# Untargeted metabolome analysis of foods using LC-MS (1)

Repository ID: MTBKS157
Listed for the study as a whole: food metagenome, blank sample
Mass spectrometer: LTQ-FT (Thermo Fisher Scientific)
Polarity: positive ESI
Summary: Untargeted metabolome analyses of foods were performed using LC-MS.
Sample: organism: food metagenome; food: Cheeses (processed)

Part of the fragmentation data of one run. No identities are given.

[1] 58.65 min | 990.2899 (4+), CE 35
626.5104: 82, 903.7345: 108, 976.4607: 999, 977.8083: 83, 1032.7339: 337, 1033.7292: 98, 1237.5413: 77, 1251.7274: 104,
1272.9746: 280, 1463.7501: 177, 1464.4291: 183, 1941.8640: 91, 1982.2072: 82, 1986.2151: 469

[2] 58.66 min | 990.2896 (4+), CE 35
965.7166: 121, 976.4139: 528, 1032.6606: 211, 1463.7455: 144, 1878.1224: 91, 1917.2078: 999, 1918.6281: 269, 1947.8785: 243,
1950.6272: 374, 1958.3044: 166, 1978.5565: 195, 1987.3719: 371, 1994.0248: 187, 1996.5194: 661

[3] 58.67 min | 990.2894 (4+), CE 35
822.3989: 87, 903.2277: 129, 976.2687: 192, 1902.2972: 82, 1905.5697: 239, 1911.2161: 118, 1913.5085: 158, 1927.4690: 542,
1950.1908: 999, 1967.2810: 141, 1969.9016: 82, 1970.9939: 94, 1997.5797: 281, 1998.7501: 544

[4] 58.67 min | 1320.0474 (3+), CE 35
1032.6139: 643, 1033.6354: 465, 1273.2344: 304, 1287.5844: 345, 1354.5681: 406, 1355.2144: 265, 1464.0748: 550, 1464.8116: 496,
1513.7739: 346, 1753.8126: 282, 1857.4069: 400, 1899.8098: 263, 1965.4296: 528, 1997.2058: 999

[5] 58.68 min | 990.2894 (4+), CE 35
838.7334: 149, 903.5710: 258, 933.6462: 145, 976.5261: 999, 1032.6334: 340, 1033.6276: 142, 1251.8915: 128, 1272.9189: 227,
1464.0709: 322, 1935.8723: 330, 1942.7673: 114, 1973.9464: 129, 1998.6179: 210, 1999.6688: 143

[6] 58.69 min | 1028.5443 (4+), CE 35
986.9799: 340, 994.3574: 285, 1087.5171: 722, 1798.8627: 238, 1825.9337: 414, 1869.1532: 380, 1905.2053: 999, 1925.5636: 254,
1941.3326: 629, 1976.9777: 294, 1984.7063: 939, 1993.0868: 293, 1994.8658: 486, 1999.2902: 782

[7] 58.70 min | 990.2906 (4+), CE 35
903.6189: 23, 976.3505: 101, 1032.6143: 35, 1273.0995: 21, 1354.1779: 21, 1861.8767: 21, 1879.3905: 25, 1920.1710: 90,
1929.2697: 112, 1949.4578: 30, 1950.6896: 42, 1963.0247: 42, 1997.3353: 30, 1999.0677: 999

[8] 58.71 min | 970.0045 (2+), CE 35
735.3314: 137, 806.5114: 353, 814.5854: 60, 887.5982: 334, 1052.5657: 303, 1080.5768: 80, 1133.6074: 602, 1204.6345: 380,
1448.6195: 156, 1750.6581: 110, 1833.0037: 437, 1893.7474: 999, 1918.9373: 59, 1937.4554: 174

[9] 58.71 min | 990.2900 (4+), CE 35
904.8573: 116, 907.4307: 120, 976.2195: 131, 1918.4403: 370, 1928.8605: 999, 1941.5238: 195, 1957.1384: 93, 1960.3568: 290,
1968.6139: 471, 1984.0758: 137, 1984.9957: 91, 1986.6254: 253, 1989.0519: 292, 1994.6584: 200

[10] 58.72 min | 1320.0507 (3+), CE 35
1032.6390: 548, 1033.6801: 229, 1238.0646: 319, 1251.6515: 318, 1287.4058: 237, 1354.6671: 508, 1464.3088: 999, 1512.8145: 244,
1513.9464: 404, 1614.8398: 159, 1646.0902: 159, 1675.7583: 169, 1676.8507: 234, 1754.5686: 331

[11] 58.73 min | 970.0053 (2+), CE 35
800.4733: 178, 806.4528: 416, 868.9843: 256, 876.9410: 650, 913.3683: 203, 951.5982: 183, 1010.2258: 386, 1133.6813: 454,
1322.8193: 214, 1873.0594: 253, 1896.6144: 224, 1910.2325: 999, 1916.1986: 234, 1940.2063: 782

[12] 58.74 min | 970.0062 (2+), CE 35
735.4429: 258, 806.3673: 565, 838.1456: 59, 887.5218: 479, 1034.5988: 61, 1052.6035: 341, 1133.4634: 999, 1134.3518: 70,
1204.5784: 373, 1448.6366: 172, 1524.4808: 46, 1917.0374: 176, 1926.9908: 192, 1936.6927: 762
